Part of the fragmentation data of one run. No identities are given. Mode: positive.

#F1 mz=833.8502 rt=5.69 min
strong (>30%): 627.5345 671.5032 812.5290
medium (5-30%): 184.0727 219.1741 621.4927 756.5599 762.5134 778.5339 784.5352

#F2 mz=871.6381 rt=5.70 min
strong (>30%): 854.5723 858.5099
medium (5-30%): 717.4892 815.4632
weak (<5%): 184.0729 695.4993 812.5454 833.5800

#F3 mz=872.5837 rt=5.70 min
strong (>30%): 858.5094
medium (5-30%): 717.4892 815.4636 854.5670 872.5782
weak (<5%): 184.0742 695.5155 812.5191 833.6048 855.7634

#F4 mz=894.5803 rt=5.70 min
strong (>30%): 858.5082
medium (5-30%): 695.5093 717.4913 815.4689 836.5234 854.5727 858.6047 872.5894 894.5811
weak (<5%): 871.6378

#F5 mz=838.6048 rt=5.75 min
strong (>30%): 653.5421 697.5113 780.5552
medium (5-30%): 184.0730 651.5351 652.5399 696.5075 792.5549
weak (<5%): 695.5057 835.8751

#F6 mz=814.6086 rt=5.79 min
strong (>30%): 673.5106 725.5582 756.5541
medium (5-30%): 184.0730 542.4932 666.4849 671.5043 672.5027
weak (<5%): 386.2774 629.5443

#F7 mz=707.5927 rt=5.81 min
strong (>30%): 184.0730
medium (5-30%): 185.0756 705.2895
weak (<5%): 86.0975 124.9998

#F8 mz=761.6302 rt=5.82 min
strong (>30%): 184.0730 597.4877 703.5748 738.5334
medium (5-30%): 707.5446
weak (<5%): 311.2590 576.5087 720.5358

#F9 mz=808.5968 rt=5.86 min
strong (>30%): 806.5719
medium (5-30%): 184.0744 647.5033
weak (<5%): 185.0759 788.5208

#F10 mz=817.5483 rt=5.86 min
strong (>30%): 806.5722 808.5796 817.5495
medium (5-30%): 184.0739 219.1751 470.2276 526.2896 647.5063 688.3915
weak (<5%): 772.5247

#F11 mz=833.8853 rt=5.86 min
strong (>30%): 806.5710 808.5769 817.5472
medium (5-30%): 184.0739 219.1734 470.2287 526.2943 632.3344 688.3981 772.5338

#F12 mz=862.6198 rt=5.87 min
strong (>30%): 677.5490 833.6071
medium (5-30%): 184.0747 520.5084 806.5704 808.5773 817.5507 834.5326 844.6131
weak (<5%): 721.5187

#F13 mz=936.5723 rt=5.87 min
strong (>30%): 677.5520 751.5663 862.5586 936.5862
medium (5-30%): 520.5115 817.5525 833.6068 844.6172 878.5668 880.5753

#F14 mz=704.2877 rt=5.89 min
strong (>30%): 184.0737 627.5366
medium (5-30%): 185.0757 341.3052
weak (<5%): 395.3170 686.5750 702.3287

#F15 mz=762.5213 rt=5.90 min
strong (>30%): 184.0743 756.5581
medium (5-30%): 577.5195 621.4897 762.5238

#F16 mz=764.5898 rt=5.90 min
strong (>30%): 184.0738 623.5048 706.5408 756.5564 762.5533
medium (5-30%): 337.2765 577.5212 621.4874
weak (<5%): 579.5319 704.5814

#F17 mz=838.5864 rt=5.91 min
strong (>30%): 653.5433 697.5198
medium (5-30%): 651.5375 652.5392 782.5737 832.6042
weak (<5%): 184.0740 354.2778 387.2855 835.8656

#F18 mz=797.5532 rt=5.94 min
strong (>30%): 195.0029 732.5536 746.5137
medium (5-30%): 184.0732 359.2582 362.2441 385.2742 603.5384 605.4966 625.5211

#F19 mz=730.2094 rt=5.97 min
strong (>30%): 184.0735 369.3521
medium (5-30%): 185.0767 449.3408
weak (<5%): 124.9995 147.1165 161.1333 259.2474 287.2727 712.5925

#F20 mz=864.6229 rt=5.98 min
strong (>30%): 806.5705
medium (5-30%): 184.0736 864.6248
weak (<5%): 730.5958 803.9980

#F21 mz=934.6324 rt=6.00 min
strong (>30%): 806.5694
medium (5-30%): 891.6366 928.5862 934.6348
weak (<5%): 184.0731 808.5786 833.5903 864.6273 869.5160 878.5740

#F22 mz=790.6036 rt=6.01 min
strong (>30%): 732.5547 754.5373
medium (5-30%): 184.0732 565.5213 571.4712 605.5427 649.5201 695.4617
weak (<5%): 369.3524 549.4886

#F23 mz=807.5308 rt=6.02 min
strong (>30%): 184.0730 185.0748
medium (5-30%): 125.0003 184.8568 805.0022
weak (<5%): 86.0977 184.9632 496.3404 497.3446 624.5063

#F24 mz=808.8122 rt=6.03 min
strong (>30%): 184.0730 185.0754
medium (5-30%): 124.9999 186.0771 805.9996
weak (<5%): 86.0977 184.9606 497.3413

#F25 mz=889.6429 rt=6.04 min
strong (>30%): 645.4889 828.5555
medium (5-30%): 769.4799 806.5704
weak (<5%): 184.0732 623.5067 629.5525 704.5705

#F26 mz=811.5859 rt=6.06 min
strong (>30%): 809.5826
medium (5-30%): 184.0741 185.0778 186.0791 811.5828
weak (<5%): 626.5228

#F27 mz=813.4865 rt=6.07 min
strong (>30%): 628.5397
medium (5-30%): 341.3059 627.5367 809.5818 811.5820
weak (<5%): 342.3098 626.5300

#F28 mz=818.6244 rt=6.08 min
strong (>30%): 627.5376 629.5438 675.5265 758.5692 816.5532
medium (5-30%): 184.0740 631.5502 673.5256 760.5762 814.5472

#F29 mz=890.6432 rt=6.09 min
strong (>30%): 832.5876
medium (5-30%): 184.0737 627.5329 629.5480 816.5499 890.6375
weak (<5%): 675.5310 758.5706 807.5778 818.5725

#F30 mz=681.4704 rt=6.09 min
strong (>30%): 119.0848 681.4635
medium (5-30%): 133.0699
weak (<5%): 115.0585 117.0737 621.3210

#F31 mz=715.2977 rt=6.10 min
strong (>30%): 264.2671 681.4712 682.5612 698.5006
medium (5-30%): 502.4984 520.5084 683.4827 700.5741
weak (<5%): 538.5170 700.4993

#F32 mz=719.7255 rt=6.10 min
strong (>30%): 184.0729 185.0758
medium (5-30%): 186.0777 681.4726 682.5628 701.5882 717.3032
weak (<5%): 124.9996 698.4993 700.5723

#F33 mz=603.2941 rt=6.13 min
strong (>30%): 117.0131 573.2858 603.2996
medium (5-30%): 57.0768

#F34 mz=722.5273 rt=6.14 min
strong (>30%): 184.0734 720.5587
medium (5-30%): 185.0766
weak (<5%): 124.9987 186.0776 359.2601 361.2729 581.4990

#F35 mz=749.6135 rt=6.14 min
strong (>30%): 680.4998 720.5579 722.5607 739.5769 749.6179
medium (5-30%): 184.0738 556.5088
weak (<5%): 185.0791 516.5291 737.2386

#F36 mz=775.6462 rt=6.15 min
strong (>30%): 184.0739 717.5897 720.5601 722.5585 739.5703 749.6158
medium (5-30%): 556.5073 680.5015 775.6464
weak (<5%): 634.5214

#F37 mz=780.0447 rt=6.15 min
strong (>30%): 184.0738 717.5923 720.5570 721.4771 722.5635 739.5740 749.6145
medium (5-30%): 597.4858 651.5378 775.5510

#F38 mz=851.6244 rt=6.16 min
strong (>30%): 623.5034 764.5214 780.5493 820.5728 851.6152
medium (5-30%): 184.0734 385.2741 651.5386 666.5546 717.5969

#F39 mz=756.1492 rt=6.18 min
strong (>30%): 184.0733 549.4886 690.5431
weak (<5%): 450.3018 690.4808

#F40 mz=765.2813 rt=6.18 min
strong (>30%): 623.5031 624.5067
medium (5-30%): 580.5395 622.5220 625.5516 625.9484 626.1474 626.3340 626.5212
weak (<5%): 313.2741

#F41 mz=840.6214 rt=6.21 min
strong (>30%): 699.5355
medium (5-30%): 184.0739 782.5717 808.5884
weak (<5%): 655.5578

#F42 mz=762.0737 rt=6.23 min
strong (>30%): 184.0737 692.5587
medium (5-30%): 577.5214
weak (<5%): 185.0770 186.0777 413.2673 414.2680 551.4952 621.4876

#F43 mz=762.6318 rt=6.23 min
strong (>30%): 184.0734 577.5172 692.5604
medium (5-30%): 185.0774 186.0780 621.4871
weak (<5%): 187.0800 551.4952 719.4692 760.1627

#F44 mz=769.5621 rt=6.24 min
strong (>30%): 762.5934
medium (5-30%): 184.0733 577.5198 580.5384 692.5593
weak (<5%): 579.5355 600.5055 621.4871 628.5217 761.5834

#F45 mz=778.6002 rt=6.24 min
strong (>30%): 762.5919 778.5949
medium (5-30%): 184.0735 580.5396 623.5038 720.5513 769.5550
weak (<5%): 628.5215 692.5584 762.5059

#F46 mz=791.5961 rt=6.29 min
strong (>30%): 650.5223
medium (5-30%): 184.0738 649.5201
weak (<5%): 265.2531 339.2904 340.2950 606.5552 648.4534 652.1912 789.0251

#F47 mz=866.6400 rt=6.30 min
strong (>30%): 650.5233 808.5843
medium (5-30%): 184.0731 649.5192 725.5496 791.5507
weak (<5%): 606.5548 681.5702

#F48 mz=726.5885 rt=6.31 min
strong (>30%): 184.0735 575.5063 716.5569
weak (<5%): 239.2390 263.2364 476.3236 579.5405 585.5146 708.5781 716.4870

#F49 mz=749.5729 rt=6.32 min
strong (>30%): 184.0736 746.5729
medium (5-30%): 359.2609 360.2628 608.5130
weak (<5%): 361.2748 362.2766 388.2664 390.2769 391.2813

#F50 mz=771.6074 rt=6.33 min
strong (>30%): 579.5365 582.5454
medium (5-30%): 580.5399 581.5400
weak (<5%): 253.2527 327.2902 627.5262 754.5579

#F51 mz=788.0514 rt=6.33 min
strong (>30%): 579.5370 580.5396 582.5458
medium (5-30%): 184.0729 581.5406 754.5618 771.5861
weak (<5%): 185.0779 186.0790 603.5364

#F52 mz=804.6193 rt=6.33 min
strong (>30%): 184.0732 579.5355 580.5323 582.5440 746.5732 787.5975 804.6155
medium (5-30%): 581.5406 771.5868 788.5952

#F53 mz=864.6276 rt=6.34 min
strong (>30%): 858.6030
medium (5-30%): 184.0737 679.5665 806.5738 820.5854
weak (<5%): 717.5468 723.5373

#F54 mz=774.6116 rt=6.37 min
strong (>30%): 184.0732 716.5590 731.6072
medium (5-30%): 195.0031 387.2889 633.5260 713.5994
weak (<5%): 124.9995 388.2610 580.5369

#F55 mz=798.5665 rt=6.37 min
strong (>30%): 716.5577 774.5500 798.5630
medium (5-30%): 184.0732 391.2849 613.5543 731.6066
weak (<5%): 219.1754 385.2764 633.5269

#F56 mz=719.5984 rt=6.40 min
strong (>30%): 184.0735 610.5764 719.5883
medium (5-30%): 283.2640 514.4641
weak (<5%): 185.0775 186.0773 255.2336 311.2942 578.5012

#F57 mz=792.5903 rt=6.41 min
strong (>30%): 734.5714 792.5942
medium (5-30%): 184.0742 651.5342 772.5859
weak (<5%): 607.5583 719.5874

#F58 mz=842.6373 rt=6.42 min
strong (>30%): 184.0743 657.5728 734.5728 784.5870 792.5959
medium (5-30%): 651.5322 656.5692 701.5513
weak (<5%): 607.5587 655.5687

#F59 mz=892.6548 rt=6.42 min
strong (>30%): 657.5734 701.5518 734.5715 784.5878 834.6070 842.5753
medium (5-30%): 184.0739 656.5726 792.5939 892.6594

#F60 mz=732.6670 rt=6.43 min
strong (>30%): 184.0730 185.0753
medium (5-30%): 714.5992 730.2776
weak (<5%): 86.0972 124.9998 184.9610

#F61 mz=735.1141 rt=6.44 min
strong (>30%): 184.0729
medium (5-30%): 124.9999 185.0750
weak (<5%): 86.0977 184.9611 478.3283 496.3406 497.3419 732.2254 733.2303

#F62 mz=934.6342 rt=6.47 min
strong (>30%): 675.5351 816.5585 934.6318
medium (5-30%): 184.0731 766.5668
weak (<5%): 625.5179 631.5653 734.5666

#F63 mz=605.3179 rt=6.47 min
strong (>30%): 605.3118
medium (5-30%): 117.0088 575.3080
weak (<5%): 53.0392 75.0014 347.1697 403.2314 403.2584

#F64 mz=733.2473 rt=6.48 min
strong (>30%): 184.0736 605.3154
medium (5-30%): 185.0765 186.0783 575.3021
weak (<5%): 125.0006 605.5576 715.5940

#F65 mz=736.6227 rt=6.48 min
strong (>30%): 184.0734 185.0759 186.0776
medium (5-30%): 125.0002 733.6148 734.2319
weak (<5%): 86.0977 184.9615 497.3432 498.3450

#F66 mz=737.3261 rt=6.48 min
strong (>30%): 184.0735 185.0764
medium (5-30%): 186.0776
weak (<5%): 124.9999 187.0805 735.2245

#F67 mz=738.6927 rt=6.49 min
strong (>30%): 184.0736 185.0764 186.0780
medium (5-30%): 187.0803 736.5704
weak (<5%): 736.2318

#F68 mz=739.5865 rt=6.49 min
strong (>30%): 184.0736 185.0759 186.0782 737.5812 739.5834
medium (5-30%): 187.0784 736.5768
weak (<5%): 188.0834 597.4941 736.2408

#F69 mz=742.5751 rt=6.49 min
strong (>30%): 601.5193 742.5652
medium (5-30%): 184.0734 737.5820 738.5837 739.5860
weak (<5%): 185.0767 186.0786 627.5357 734.5698

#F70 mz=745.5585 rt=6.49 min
strong (>30%): 184.0734 601.5211 734.5720 742.5699
medium (5-30%): 738.5813
weak (<5%): 573.4897 697.4798 735.5706 737.5807 739.5878

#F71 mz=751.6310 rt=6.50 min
strong (>30%): 386.2778 387.2798 388.2852 601.5220 610.5248 734.5726 742.5685
medium (5-30%): 365.2656 366.2679 745.5898

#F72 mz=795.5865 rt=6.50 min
strong (>30%): 579.5360 756.5533 768.5898
medium (5-30%): 184.0738 573.4888 627.5286 697.4781 737.5767 778.5632 795.5877

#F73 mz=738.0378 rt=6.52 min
strong (>30%): 184.0731 185.0769
medium (5-30%): 186.0770 187.0796
weak (<5%): 124.9994 734.5602

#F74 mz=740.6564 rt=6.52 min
strong (>30%): 737.5790
medium (5-30%): 184.0739 185.0771 186.0775 599.5062 738.5849
weak (<5%): 187.0814 313.2758 551.5007

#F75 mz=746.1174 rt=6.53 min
strong (>30%): 737.5801 740.5743
medium (5-30%): 184.0736 599.5020 734.5703 735.5740 738.5847
weak (<5%): 185.0761 551.4977 698.4877

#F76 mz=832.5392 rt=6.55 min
strong (>30%): 760.5871
medium (5-30%): 184.0736 818.6311
weak (<5%): 491.2782 637.5236 649.5264 677.5532 773.5128 778.5375

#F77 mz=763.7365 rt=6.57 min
strong (>30%): 184.0738 185.0767 186.0782
medium (5-30%): 187.0810 757.6248 761.1622
weak (<5%): 125.0006 609.5256 750.5397

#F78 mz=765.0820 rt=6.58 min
strong (>30%): 184.0738 185.0770 186.0782
medium (5-30%): 187.0808 580.5373
weak (<5%): 125.0011 579.5338 624.5076 761.1678

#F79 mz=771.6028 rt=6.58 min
strong (>30%): 184.0731 760.5830 763.5948 764.5966
medium (5-30%): 580.5346 599.5052 723.4935 761.5876 765.6017 771.5920

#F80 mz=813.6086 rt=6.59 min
strong (>30%): 385.2754 774.5460
medium (5-30%): 390.2781 628.5355 633.5267 813.6076
weak (<5%): 184.0740 292.3012 508.2842 756.5342

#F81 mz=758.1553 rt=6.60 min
strong (>30%): 385.2746 748.5385
medium (5-30%): 184.0735 364.2625 607.5116
weak (<5%): 185.0771 266.2834 279.2682 508.2819 577.5192

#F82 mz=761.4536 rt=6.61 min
strong (>30%): 184.0733 185.0754
medium (5-30%): 125.0003 184.8571 759.1642
weak (<5%): 86.0977 184.9634 497.3427 748.5410 758.6254

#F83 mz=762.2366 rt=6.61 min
strong (>30%): 184.0735
medium (5-30%): 185.0766 186.0784
weak (<5%): 86.0980 125.0005 760.1593

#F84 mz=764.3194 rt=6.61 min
strong (>30%): 184.0738 762.5923
medium (5-30%): 185.0767 186.0780 579.5339 623.5021
weak (<5%): 187.0814

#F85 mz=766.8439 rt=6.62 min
strong (>30%): 762.5911 764.5963
medium (5-30%): 184.0730 185.0764 186.0779 579.5316 623.5049 763.5939 764.5250
weak (<5%): 625.5115

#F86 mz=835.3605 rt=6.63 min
strong (>30%): 184.0731
medium (5-30%): 125.0002 185.0752 832.9423
weak (<5%): 86.0980 184.8569 184.9615 524.3707 525.3734 652.5381

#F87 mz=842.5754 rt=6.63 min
strong (>30%): 184.0733 835.6055
medium (5-30%): 185.0761 657.5721 701.5488 842.5715
weak (<5%): 125.0006 525.3729 652.5452 834.5992

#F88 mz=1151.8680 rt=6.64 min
strong (>30%): 701.5479 835.6012 842.5656
medium (5-30%): 184.0736 657.5745 834.6024
weak (<5%): 655.5551 656.5685 760.5732 782.5580

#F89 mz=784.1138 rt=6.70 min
strong (>30%): 627.5381 768.5736
medium (5-30%): 184.0741 733.6246
weak (<5%): 579.5408 585.5289 726.5419

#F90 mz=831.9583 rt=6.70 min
strong (>30%): 627.5352 768.5736 784.5839
medium (5-30%): 184.0747 733.6207 773.5103
weak (<5%): 579.5463 585.5198 649.5118 726.5589

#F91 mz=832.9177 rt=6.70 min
strong (>30%): 627.5322 768.5731 784.5837
medium (5-30%): 184.0732 649.5160 773.5088
weak (<5%): 733.6235 808.5873 810.6115 811.6009

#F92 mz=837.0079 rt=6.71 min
strong (>30%): 184.0739 832.5844
medium (5-30%): 185.0771 186.0784 627.5309 649.5159 651.5356 652.5402 768.5646 784.5815

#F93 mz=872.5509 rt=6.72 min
strong (>30%): 856.5857
medium (5-30%): 673.5200 797.5137 872.5546
weak (<5%): 651.5355 813.4843 836.6131

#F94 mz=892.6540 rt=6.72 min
strong (>30%): 834.6034
medium (5-30%): 184.0741 856.5858 872.5590 892.6561
weak (<5%): 651.5403 673.5188 797.5111 813.4861

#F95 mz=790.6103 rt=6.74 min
strong (>30%): 184.0744 787.6072
medium (5-30%): 185.0775 605.5487 790.6132
weak (<5%): 125.0012 186.0788 649.5193

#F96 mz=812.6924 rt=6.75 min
strong (>30%): 184.0737 185.0766
medium (5-30%): 186.0782 627.5377 810.0181 810.6042
weak (<5%): 125.0005

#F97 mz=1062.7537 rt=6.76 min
strong (>30%): 860.6193
medium (5-30%): 184.0741 833.5861 1062.7529
weak (<5%): 774.5285 812.6152

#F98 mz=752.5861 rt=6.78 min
strong (>30%): 520.5086 611.5386 745.6226
medium (5-30%): 184.0725 264.2687 604.5358 745.5483
weak (<5%): 282.2809 502.4985 538.5161

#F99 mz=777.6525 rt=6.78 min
strong (>30%): 184.0736 752.5597 777.6444
medium (5-30%): 611.5396 719.5727 745.6138 770.5947
weak (<5%): 520.5120 629.5436 636.5448

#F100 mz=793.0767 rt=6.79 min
strong (>30%): 651.5349 652.5378
weak (<5%): 267.2700 341.3065 354.2808 385.2749 649.4614 650.4616 653.6024 654.2088

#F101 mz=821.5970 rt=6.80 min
strong (>30%): 184.0737 811.6078
medium (5-30%): 185.0768 821.5925
weak (<5%): 125.0003 652.5339

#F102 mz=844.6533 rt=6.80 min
strong (>30%): 786.6016 811.6082
medium (5-30%): 184.0738 652.5399 821.5974 844.6478
weak (<5%): 185.0774 651.5449 680.5856 703.5656

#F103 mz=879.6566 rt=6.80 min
strong (>30%): 810.6033
medium (5-30%): 184.0736 651.5333 786.5977 792.5541 811.6022 868.6562 879.6544
weak (<5%): 727.5629 821.5994

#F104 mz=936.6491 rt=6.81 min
strong (>30%): 810.6031 936.6496
medium (5-30%): 184.0736 651.5370 786.6062 792.5502 811.6053 868.6499 879.6512
weak (<5%): 879.5759

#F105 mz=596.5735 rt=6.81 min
strong (>30%): 59.0632 596.5732
weak (<5%): 207.1039 264.2658

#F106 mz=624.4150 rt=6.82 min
strong (>30%): 495.2684 551.3249 596.5768 607.3926
medium (5-30%): 264.2762 327.0771 383.1400 520.5047 624.4194
weak (<5%): 579.4688

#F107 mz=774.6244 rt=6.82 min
strong (>30%): 184.0730 651.5358
weak (<5%): 383.2572 385.2760 596.5703 607.3937 630.5204 772.1337

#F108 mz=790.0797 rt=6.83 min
strong (>30%): 774.6012
medium (5-30%): 184.0730 651.5328
weak (<5%): 385.2714 605.5507 774.5248

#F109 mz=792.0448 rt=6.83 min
strong (>30%): 651.5320
medium (5-30%): 341.3041 354.2784 649.4615 652.6031 653.0061 653.2082 653.3984 653.5900
weak (<5%): 385.2735

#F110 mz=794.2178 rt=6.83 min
strong (>30%): 651.5342 652.5368 653.5385
weak (<5%): 341.3058 342.3079 354.2792 792.0269 792.5565

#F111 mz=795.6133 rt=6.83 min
strong (>30%): 652.5394 653.5430 654.5445
medium (5-30%): 651.5374
weak (<5%): 184.0734 793.0347

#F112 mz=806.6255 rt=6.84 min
strong (>30%): 651.5328 654.5468 795.5665
medium (5-30%): 184.0729 652.5380 653.5424 748.5812

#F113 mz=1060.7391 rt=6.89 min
strong (>30%): 184.0740 744.5925 1060.7394
medium (5-30%): 603.5331
weak (<5%): 125.0005 480.3482 504.3468

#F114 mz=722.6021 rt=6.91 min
strong (>30%): 262.2540 546.5262 722.5993
medium (5-30%): 184.0733 185.0765 250.2536 280.2656 528.5184 564.5406
weak (<5%): 516.5151

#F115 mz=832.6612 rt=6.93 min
strong (>30%): 677.5511 774.6052 818.6042
medium (5-30%): 184.0736 745.5958 750.5466 760.5896
weak (<5%): 633.5833 649.5137 773.5081

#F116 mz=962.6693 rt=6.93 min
strong (>30%): 962.6647
medium (5-30%): 184.0735 774.6010 818.6040 832.5859
weak (<5%): 649.5154 677.5512 745.5964 760.5914 773.5123

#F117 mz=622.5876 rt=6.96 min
strong (>30%): 546.5240 622.5886
medium (5-30%): 59.0632 262.2524 413.2670
weak (<5%): 250.2528 280.2640 528.5148 546.4059 564.5383

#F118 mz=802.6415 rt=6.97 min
strong (>30%): 744.5915 766.5719
medium (5-30%): 184.0732 413.3035 707.4990
weak (<5%): 219.1744 390.2776 622.5892 625.5139 661.5569

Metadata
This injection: run type: pooled QC
Study: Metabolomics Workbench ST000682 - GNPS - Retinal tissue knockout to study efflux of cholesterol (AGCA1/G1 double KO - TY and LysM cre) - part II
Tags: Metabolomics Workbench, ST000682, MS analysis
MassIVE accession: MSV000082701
